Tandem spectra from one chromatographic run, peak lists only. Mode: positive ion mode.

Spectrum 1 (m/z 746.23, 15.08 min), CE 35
| m/z | rel. int. |
|---|---|
| 729.14 | 6 |
| 728.12 | 14 |
| 710.31 | 15 |
| 709.06 | 5 |
| 707.98 | 12 |
| 692.16 | 6 |
| 680.29 | 8 |
| 678.51 | 6 |
| 677.12 | 6 |
| 675.02 | 16 |
| 656.03 | 5 |
| 584.08 | 12 |
| 562.86 | 7 |
| 528.81 | 6 |
| 517.09 | 7 |
| 469.30 | 5 |
| 450.81 | 12 |
| 424.73 | 6 |
| 415.09 | 9 |
| 406.74 | 16 |
| 397.02 | 6 |
| 388.93 | 12 |
| 371.08 | 9 |
| 311.11 | 16 |
| 303.14 | 5 |
| 269.17 | 9 |
| 261.16 | 100 |
| 260.52 | 12 |

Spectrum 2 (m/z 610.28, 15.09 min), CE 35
| m/z | rel. int. |
|---|---|
| 593.25 | 5 |
| 592.21 | 5 |
| 578.22 | 32 |
| 577.35 | 7 |
| 449.19 | 100 |
| 448.18 | 73 |
| 437.21 | 12 |
| 436.17 | 9 |
| 435.29 | 3 |
| 434.15 | 3 |
| 414.40 | 3 |
| 413.16 | 3 |
| 404.48 | 2 |
| 398.19 | 99 |
| 397.19 | 63 |
| 369.17 | 9 |
| 368.18 | 6 |
| 367.19 | 2 |
| 366.20 | 12 |
| 365.22 | 9 |
| 337.16 | 3 |
| 237.22 | 4 |
| 236.20 | 6 |
| 196.26 | 5 |
| 195.18 | 19 |
| 174.12 | 2 |

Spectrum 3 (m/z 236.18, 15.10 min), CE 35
| m/z | rel. int. |
|---|---|
| 87.33 | 11 |
| 86.31 | 100 |

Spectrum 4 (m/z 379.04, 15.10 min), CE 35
| m/z | rel. int. |
|---|---|
| 311.03 | 100 |
| 309.97 | 32 |

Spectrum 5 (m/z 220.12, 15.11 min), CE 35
| m/z | rel. int. |
|---|---|
| 202.21 | 100 |
| 184.11 | 26 |
| 174.19 | 9 |
| 116.25 | 4 |
| 90.24 | 38 |
| 72.28 | 2 |

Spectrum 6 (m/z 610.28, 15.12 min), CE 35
| m/z | rel. int. |
|---|---|
| 593.24 | 5 |
| 592.26 | 4 |
| 578.28 | 33 |
| 577.24 | 6 |
| 560.07 | 3 |
| 449.19 | 100 |
| 448.17 | 69 |
| 437.25 | 11 |
| 436.19 | 8 |
| 435.24 | 3 |
| 434.29 | 2 |
| 414.26 | 3 |
| 404.12 | 2 |
| 398.21 | 86 |
| 397.25 | 60 |
| 369.13 | 8 |
| 368.21 | 7 |
| 366.32 | 12 |
| 365.27 | 8 |
| 337.14 | 3 |
| 335.86 | 2 |
| 237.23 | 4 |
| 236.16 | 8 |
| 196.11 | 6 |
| 195.12 | 14 |
| 174.13 | 3 |

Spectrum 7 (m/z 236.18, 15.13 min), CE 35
| m/z | rel. int. |
|---|---|
| 87.29 | 14 |
| 86.27 | 100 |

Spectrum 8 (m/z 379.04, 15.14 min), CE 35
| m/z | rel. int. |
|---|---|
| 310.96 | 100 |
| 310.05 | 37 |

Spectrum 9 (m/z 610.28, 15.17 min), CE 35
| m/z | rel. int. |
|---|---|
| 593.28 | 3 |
| 592.25 | 5 |
| 578.31 | 34 |
| 577.29 | 15 |
| 449.20 | 95 |
| 448.24 | 92 |
| 437.16 | 12 |
| 436.15 | 10 |
| 435.42 | 5 |
| 434.24 | 3 |
| 414.29 | 2 |
| 398.17 | 100 |
| 397.20 | 76 |
| 369.21 | 11 |
| 368.18 | 8 |
| 366.21 | 12 |
| 365.15 | 9 |
| 237.25 | 2 |
| 236.15 | 9 |
| 224.13 | 3 |
| 196.18 | 6 |
| 195.09 | 19 |
| 174.23 | 4 |

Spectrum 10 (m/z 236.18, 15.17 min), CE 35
| m/z | rel. int. |
|---|---|
| 87.28 | 14 |
| 86.29 | 100 |

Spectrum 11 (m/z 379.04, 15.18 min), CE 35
| m/z | rel. int. |
|---|---|
| 310.97 | 100 |
| 310.01 | 30 |

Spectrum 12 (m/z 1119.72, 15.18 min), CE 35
| m/z | rel. int. |
|---|---|
| 1102.08 | 32 |
| 924.21 | 76 |
| 904.09 | 100 |

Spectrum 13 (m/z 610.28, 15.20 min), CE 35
| m/z | rel. int. |
|---|---|
| 593.32 | 3 |
| 592.40 | 4 |
| 578.26 | 38 |
| 577.23 | 7 |
| 449.19 | 100 |
| 448.22 | 76 |
| 437.21 | 14 |
| 436.15 | 10 |
| 435.15 | 2 |
| 434.22 | 3 |
| 398.31 | 97 |
| 397.25 | 71 |
| 380.25 | 3 |
| 369.13 | 8 |
| 368.20 | 9 |
| 366.28 | 14 |
| 365.33 | 8 |
| 337.33 | 2 |
| 237.28 | 4 |
| 236.17 | 8 |
| 196.22 | 6 |
| 195.11 | 17 |
| 174.19 | 3 |

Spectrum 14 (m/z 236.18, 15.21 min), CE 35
| m/z | rel. int. |
|---|---|
| 87.29 | 11 |
| 86.28 | 100 |

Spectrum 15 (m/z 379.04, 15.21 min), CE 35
| m/z | rel. int. |
|---|---|
| 311.06 | 100 |
| 310.05 | 44 |

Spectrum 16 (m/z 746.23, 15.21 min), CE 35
| m/z | rel. int. |
|---|---|
| 732.08 | 6 |
| 731.36 | 4 |
| 727.97 | 11 |
| 726.88 | 28 |
| 715.20 | 7 |
| 710.54 | 9 |
| 709.74 | 7 |
| 703.36 | 4 |
| 697.05 | 4 |
| 692.72 | 4 |
| 682.52 | 5 |
| 680.39 | 5 |
| 671.84 | 7 |
| 595.32 | 6 |
| 590.84 | 5 |
| 590.08 | 6 |
| 571.28 | 5 |
| 493.07 | 5 |
| 416.81 | 8 |
| 406.68 | 9 |
| 370.90 | 5 |
| 311.03 | 9 |
| 303.16 | 7 |
| 299.19 | 4 |
| 287.34 | 4 |
| 269.02 | 6 |
| 260.92 | 100 |
| 251.14 | 5 |

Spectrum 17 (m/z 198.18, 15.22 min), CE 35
| m/z | rel. int. |
|---|---|
| 189.14 | 12 |
| 186.16 | 12 |
| 183.15 | 2 |
| 181.15 | 100 |
| 180.17 | 41 |
| 177.30 | 33 |
| 170.09 | 3 |
| 155.08 | 2 |
| 153.97 | 3 |
| 153.15 | 3 |
| 151.20 | 11 |
| 142.11 | 11 |
| 129.94 | 2 |
| 128.34 | 21 |
| 125.29 | 19 |
| 121.25 | 62 |
| 114.29 | 28 |
| 111.26 | 36 |
| 107.17 | 61 |
| 100.35 | 31 |
| 97.32 | 83 |
| 95.24 | 47 |
| 93.27 | 33 |
| 86.36 | 18 |
| 83.28 | 72 |
| 81.22 | 40 |
| 79.31 | 19 |
| 69.33 | 40 |

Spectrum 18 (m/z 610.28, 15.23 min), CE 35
| m/z | rel. int. |
|---|---|
| 593.18 | 4 |
| 592.22 | 7 |
| 578.21 | 33 |
| 577.12 | 3 |
| 449.28 | 90 |
| 448.17 | 44 |
| 437.22 | 13 |
| 436.07 | 9 |
| 414.39 | 2 |
| 398.31 | 100 |
| 397.23 | 46 |
| 381.46 | 2 |
| 369.19 | 13 |
| 368.16 | 6 |
| 367.34 | 3 |
| 366.26 | 11 |
| 365.23 | 7 |
| 236.33 | 5 |
| 224.20 | 3 |
| 196.13 | 4 |
| 195.20 | 14 |
| 192.29 | 3 |
| 174.19 | 3 |

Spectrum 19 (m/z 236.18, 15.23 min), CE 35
| m/z | rel. int. |
|---|---|
| 87.28 | 15 |
| 86.27 | 100 |

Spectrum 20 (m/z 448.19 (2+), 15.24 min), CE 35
| m/z | rel. int. |
|---|---|
| 806.26 | 77 |
| 643.19 | 63 |
| 625.31 | 3 |
| 586.31 | 6 |
| 568.32 | 3 |
| 529.10 | 2 |
| 504.52 | 3 |
| 439.20 | 20 |
| 432.21 | 5 |
| 404.77 | 3 |
| 403.58 | 100 |
| 394.72 | 2 |
| 389.61 | 45 |
| 380.99 | 6 |
| 358.05 | 3 |
| 316.27 | 4 |
| 253.19 | 7 |
| 220.99 | 2 |
| 136.22 | 11 |

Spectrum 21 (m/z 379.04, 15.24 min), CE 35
| m/z | rel. int. |
|---|---|
| 310.96 | 100 |
| 310.00 | 30 |

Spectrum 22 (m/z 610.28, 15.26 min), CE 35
| m/z | rel. int. |
|---|---|
| 593.36 | 4 |
| 592.37 | 4 |
| 578.19 | 30 |
| 577.34 | 3 |
| 449.18 | 97 |
| 448.17 | 56 |
| 437.14 | 13 |
| 436.19 | 5 |
| 435.29 | 2 |
| 434.08 | 2 |
| 413.25 | 2 |
| 398.29 | 100 |
| 397.18 | 42 |
| 369.26 | 8 |
| 368.22 | 6 |
| 366.24 | 14 |
| 365.17 | 6 |
| 337.29 | 3 |
| 237.10 | 3 |
| 236.25 | 9 |
| 196.13 | 5 |
| 195.15 | 13 |
| 174.29 | 3 |

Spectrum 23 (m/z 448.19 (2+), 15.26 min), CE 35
| m/z | rel. int. |
|---|---|
| 806.20 | 69 |
| 704.39 | 2 |
| 643.16 | 62 |
| 625.26 | 2 |
| 586.34 | 4 |
| 568.18 | 4 |
| 529.20 | 4 |
| 504.68 | 2 |
| 439.18 | 20 |
| 432.10 | 5 |
| 404.31 | 4 |
| 403.56 | 100 |
| 394.76 | 4 |
| 389.68 | 36 |
| 381.13 | 3 |
| 322.24 | 4 |
| 253.10 | 9 |
| 136.27 | 9 |

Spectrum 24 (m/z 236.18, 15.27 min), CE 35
| m/z | rel. int. |
|---|---|
| 87.35 | 15 |
| 86.28 | 100 |

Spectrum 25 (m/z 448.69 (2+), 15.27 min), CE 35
| m/z | rel. int. |
|---|---|
| 807.31 | 19 |
| 806.26 | 48 |
| 644.32 | 11 |
| 643.24 | 39 |
| 586.34 | 3 |
| 568.12 | 2 |
| 531.34 | 3 |
| 439.26 | 20 |
| 432.34 | 4 |
| 404.87 | 3 |
| 403.71 | 100 |
| 394.82 | 3 |
| 390.24 | 8 |
| 389.62 | 25 |
| 253.09 | 8 |
| 136.16 | 8 |

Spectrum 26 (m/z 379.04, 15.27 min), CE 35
| m/z | rel. int. |
|---|---|
| 310.97 | 100 |
| 309.98 | 30 |

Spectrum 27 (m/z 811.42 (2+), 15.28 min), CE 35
| m/z | rel. int. |
|---|---|
| 1223.65 | 2 |
| 1222.53 | 7 |
| 1221.64 | 2 |
| 1166.53 | 5 |
| 1165.57 | 16 |
| 1164.67 | 8 |
| 1066.45 | 5 |
| 1065.37 | 4 |
| 995.45 | 3 |
| 994.39 | 4 |
| 794.04 | 5 |
| 793.21 | 2 |
| 788.99 | 8 |
| 788.31 | 14 |
| 737.98 | 3 |
| 736.90 | 100 |
| 727.99 | 5 |
| 723.41 | 4 |
| 722.68 | 9 |
| 681.01 | 8 |
| 680.26 | 43 |
| 666.80 | 3 |
| 666.15 | 11 |

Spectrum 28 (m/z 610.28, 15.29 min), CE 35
| m/z | rel. int. |
|---|---|
| 592.32 | 5 |
| 578.23 | 36 |
| 577.20 | 4 |
| 449.32 | 96 |
| 448.23 | 55 |
| 437.27 | 14 |
| 436.20 | 8 |
| 435.44 | 3 |
| 434.47 | 3 |
| 414.29 | 2 |
| 398.24 | 100 |
| 397.24 | 53 |
| 369.17 | 8 |
| 368.12 | 6 |
| 366.25 | 15 |
| 365.19 | 7 |
| 349.25 | 2 |
| 337.26 | 3 |
| 237.22 | 3 |
| 236.19 | 6 |
| 196.20 | 6 |
| 195.16 | 16 |
| 192.28 | 2 |
| 174.28 | 3 |

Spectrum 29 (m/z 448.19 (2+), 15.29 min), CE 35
| m/z | rel. int. |
|---|---|
| 806.22 | 70 |
| 643.18 | 57 |
| 625.30 | 2 |
| 620.85 | 4 |
| 586.26 | 7 |
| 568.23 | 3 |
| 439.16 | 18 |
| 432.15 | 5 |
| 404.58 | 3 |
| 403.56 | 100 |
| 394.70 | 3 |
| 389.66 | 38 |
| 381.06 | 5 |
| 358.24 | 2 |
| 253.16 | 9 |
| 136.25 | 10 |

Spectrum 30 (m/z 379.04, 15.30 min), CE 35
| m/z | rel. int. |
|---|---|
| 310.97 | 100 |
| 309.99 | 32 |

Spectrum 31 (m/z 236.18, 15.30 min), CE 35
| m/z | rel. int. |
|---|---|
| 87.40 | 18 |
| 86.29 | 100 |

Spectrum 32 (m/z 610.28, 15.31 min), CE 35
| m/z | rel. int. |
|---|---|
| 593.27 | 4 |
| 592.32 | 6 |
| 578.34 | 34 |
| 577.22 | 7 |
| 561.43 | 3 |
| 449.21 | 100 |
| 448.22 | 66 |
| 437.16 | 11 |
| 436.17 | 10 |
| 435.29 | 4 |
| 434.20 | 2 |
| 398.31 | 93 |
| 397.25 | 67 |
| 381.22 | 2 |
| 369.26 | 12 |
| 368.19 | 8 |
| 367.32 | 2 |
| 366.22 | 15 |
| 365.15 | 12 |
| 237.31 | 4 |
| 236.19 | 7 |
| 224.23 | 3 |
| 196.17 | 6 |
| 195.10 | 16 |
| 174.26 | 3 |

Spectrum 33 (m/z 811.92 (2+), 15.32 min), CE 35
| m/z | rel. int. |
|---|---|
| 1223.55 | 6 |
| 1222.58 | 3 |
| 1221.55 | 2 |
| 1167.56 | 3 |
| 1166.51 | 12 |
| 1165.49 | 7 |
| 1164.59 | 4 |
| 1067.39 | 4 |
| 1066.48 | 5 |
| 995.43 | 2 |
| 794.04 | 10 |
| 788.92 | 18 |
| 738.43 | 3 |
| 737.32 | 100 |
| 736.26 | 7 |
| 728.39 | 5 |
| 724.04 | 3 |
| 723.31 | 11 |
| 722.70 | 5 |
| 680.90 | 38 |
| 680.08 | 13 |
| 667.06 | 5 |
| 666.24 | 8 |

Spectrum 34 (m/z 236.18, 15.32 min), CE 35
| m/z | rel. int. |
|---|---|
| 87.25 | 11 |
| 86.26 | 100 |

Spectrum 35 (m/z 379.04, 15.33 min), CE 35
| m/z | rel. int. |
|---|---|
| 310.93 | 100 |
| 309.98 | 31 |

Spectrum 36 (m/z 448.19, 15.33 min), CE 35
| m/z | rel. int. |
|---|---|
| 439.11 | 23 |
| 432.21 | 4 |
| 430.24 | 6 |
| 429.34 | 2 |
| 425.24 | 3 |
| 404.92 | 3 |
| 403.57 | 100 |
| 400.34 | 3 |
| 394.60 | 6 |
| 389.63 | 41 |
| 380.80 | 7 |
| 367.17 | 3 |
| 358.17 | 3 |
| 322.36 | 2 |
| 316.18 | 4 |
| 309.99 | 2 |
| 301.13 | 3 |
| 262.29 | 3 |
| 253.21 | 7 |
| 213.23 | 2 |
| 136.28 | 10 |

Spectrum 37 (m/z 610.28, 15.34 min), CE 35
| m/z | rel. int. |
|---|---|
| 593.17 | 3 |
| 592.20 | 5 |
| 578.29 | 29 |
| 577.52 | 8 |
| 449.25 | 89 |
| 448.18 | 57 |
| 437.22 | 7 |
| 436.22 | 10 |
| 435.25 | 4 |
| 434.07 | 3 |
| 398.24 | 100 |
| 397.22 | 55 |
| 369.27 | 8 |
| 368.27 | 3 |
| 367.28 | 2 |
| 366.31 | 10 |
| 365.11 | 7 |
| 349.12 | 2 |
| 337.25 | 3 |
| 237.30 | 4 |
| 236.25 | 8 |
| 224.22 | 2 |
| 196.11 | 4 |
| 195.18 | 16 |
| 192.20 | 2 |
| 174.21 | 2 |

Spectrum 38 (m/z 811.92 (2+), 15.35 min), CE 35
| m/z | rel. int. |
|---|---|
| 1223.46 | 6 |
| 1222.60 | 3 |
| 1221.67 | 2 |
| 1167.66 | 2 |
| 1166.56 | 19 |
| 1165.59 | 10 |
| 1164.78 | 6 |
| 1067.56 | 7 |
| 1066.52 | 4 |
| 1065.62 | 3 |
| 996.52 | 4 |
| 995.40 | 3 |
| 794.49 | 7 |
| 793.79 | 6 |
| 788.93 | 25 |
| 738.32 | 3 |
| 737.44 | 100 |
| 736.66 | 32 |
| 728.67 | 8 |
| 727.72 | 3 |
| 724.17 | 3 |
| 723.20 | 18 |
| 681.43 | 10 |
| 680.78 | 35 |
| 680.16 | 22 |
| 667.00 | 13 |
| 666.08 | 5 |
| 308.20 | 4 |

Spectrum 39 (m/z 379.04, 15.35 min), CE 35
| m/z | rel. int. |
|---|---|
| 311.03 | 100 |
| 310.15 | 42 |

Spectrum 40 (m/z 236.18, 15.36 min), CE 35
| m/z | rel. int. |
|---|---|
| 87.25 | 15 |
| 86.26 | 100 |

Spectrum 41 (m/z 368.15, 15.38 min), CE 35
| m/z | rel. int. |
|---|---|
| 362.09 | 11 |
| 360.50 | 4 |
| 359.32 | 8 |
| 358.67 | 4 |
| 351.05 | 10 |
| 350.29 | 12 |
| 345.28 | 4 |
| 332.68 | 18 |
| 327.22 | 43 |
| 326.07 | 5 |
| 315.07 | 100 |
| 314.46 | 6 |
| 304.94 | 4 |
| 301.76 | 4 |
| 287.18 | 36 |
| 283.27 | 4 |
| 278.94 | 5 |
| 273.89 | 4 |
| 265.82 | 4 |
| 255.14 | 6 |
| 251.92 | 7 |
| 249.08 | 6 |
| 248.44 | 4 |
| 234.90 | 9 |
| 210.97 | 24 |
| 207.38 | 5 |
| 201.22 | 4 |
| 144.97 | 4 |

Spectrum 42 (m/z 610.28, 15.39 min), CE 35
| m/z | rel. int. |
|---|---|
| 593.27 | 4 |
| 592.20 | 5 |
| 578.35 | 33 |
| 577.57 | 5 |
| 449.19 | 92 |
| 448.19 | 57 |
| 437.17 | 12 |
| 436.07 | 8 |
| 435.44 | 3 |
| 434.54 | 3 |
| 414.29 | 2 |
| 399.37 | 2 |
| 398.31 | 100 |
| 397.18 | 57 |
| 381.17 | 2 |
| 369.21 | 9 |
| 368.19 | 6 |
| 367.25 | 3 |
| 366.18 | 15 |
| 365.14 | 8 |
| 354.34 | 2 |
| 349.26 | 2 |
| 337.27 | 3 |
| 237.18 | 4 |
| 236.20 | 7 |
| 196.30 | 6 |
| 195.12 | 16 |
| 174.27 | 3 |

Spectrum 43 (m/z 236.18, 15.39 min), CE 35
| m/z | rel. int. |
|---|---|
| 87.29 | 12 |
| 86.31 | 100 |

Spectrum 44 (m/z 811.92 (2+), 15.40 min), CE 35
| m/z | rel. int. |
|---|---|
| 1224.58 | 2 |
| 1223.46 | 6 |
| 1222.55 | 3 |
| 1167.73 | 6 |
| 1166.57 | 10 |
| 1165.59 | 12 |
| 1164.48 | 6 |
| 1067.60 | 3 |
| 1066.56 | 4 |
| 1065.63 | 3 |
| 996.60 | 4 |
| 995.53 | 3 |
| 802.39 | 3 |
| 795.18 | 2 |
| 794.20 | 15 |
| 789.80 | 2 |
| 788.92 | 27 |
| 737.98 | 20 |
| 737.09 | 100 |
| 728.41 | 6 |
| 723.51 | 11 |
| 722.65 | 4 |
| 681.45 | 11 |
| 680.58 | 62 |
| 666.92 | 16 |
| 666.17 | 5 |
| 456.27 | 3 |
| 308.33 | 3 |

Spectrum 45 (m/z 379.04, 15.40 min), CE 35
| m/z | rel. int. |
|---|---|
| 311.02 | 100 |
| 309.93 | 32 |

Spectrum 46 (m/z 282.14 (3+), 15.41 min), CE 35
| m/z | rel. int. |
|---|---|
| 350.81 | 5 |
| 350.20 | 39 |
| 268.06 | 3 |
| 266.86 | 100 |

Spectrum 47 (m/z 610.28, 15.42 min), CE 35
| m/z | rel. int. |
|---|---|
| 593.24 | 4 |
| 592.10 | 5 |
| 578.20 | 32 |
| 577.18 | 6 |
| 561.28 | 2 |
| 449.28 | 90 |
| 448.26 | 72 |
| 437.14 | 13 |
| 436.12 | 8 |
| 435.13 | 2 |
| 434.19 | 2 |
| 414.22 | 2 |
| 398.22 | 100 |
| 397.21 | 63 |
| 381.36 | 2 |
| 369.29 | 11 |
| 368.16 | 6 |
| 367.22 | 2 |
| 366.26 | 12 |
| 365.15 | 9 |
| 336.25 | 2 |
| 237.31 | 3 |
| 236.24 | 8 |
| 224.27 | 2 |
| 196.22 | 5 |
| 195.25 | 17 |
| 192.28 | 2 |
| 174.23 | 3 |

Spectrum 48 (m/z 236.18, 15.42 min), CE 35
| m/z | rel. int. |
|---|---|
| 87.31 | 10 |
| 86.30 | 100 |

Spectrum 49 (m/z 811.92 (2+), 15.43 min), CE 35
| m/z | rel. int. |
|---|---|
| 1223.54 | 7 |
| 1222.56 | 4 |
| 1166.57 | 16 |
| 1165.59 | 8 |
| 1164.67 | 4 |
| 1067.54 | 5 |
| 1066.47 | 4 |
| 1065.51 | 2 |
| 996.56 | 3 |
| 995.52 | 2 |
| 994.55 | 3 |
| 794.37 | 6 |
| 793.74 | 5 |
| 788.91 | 19 |
| 738.00 | 15 |
| 737.18 | 100 |
| 728.53 | 7 |
| 723.48 | 14 |
| 722.58 | 4 |
| 681.43 | 11 |
| 680.63 | 42 |
| 679.76 | 6 |
| 667.01 | 12 |
| 666.19 | 6 |

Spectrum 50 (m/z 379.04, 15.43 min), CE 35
| m/z | rel. int. |
|---|---|
| 310.97 | 100 |
| 310.08 | 43 |

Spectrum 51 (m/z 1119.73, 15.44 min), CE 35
| m/z | rel. int. |
|---|---|
| 988.75 | 20 |
| 987.60 | 47 |
| 956.83 | 85 |
| 829.46 | 100 |
| 667.38 | 23 |
| 502.13 | 11 |

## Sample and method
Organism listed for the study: Spinacia oleracea
MS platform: LTQ-FT (Thermo Fisher Scientific)
This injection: organism: Spinacia oleracea; tissue: leaf; cultivar: Wasesaradaakari
Study: Comparison of leaf metabolites among spinach varieties
Repository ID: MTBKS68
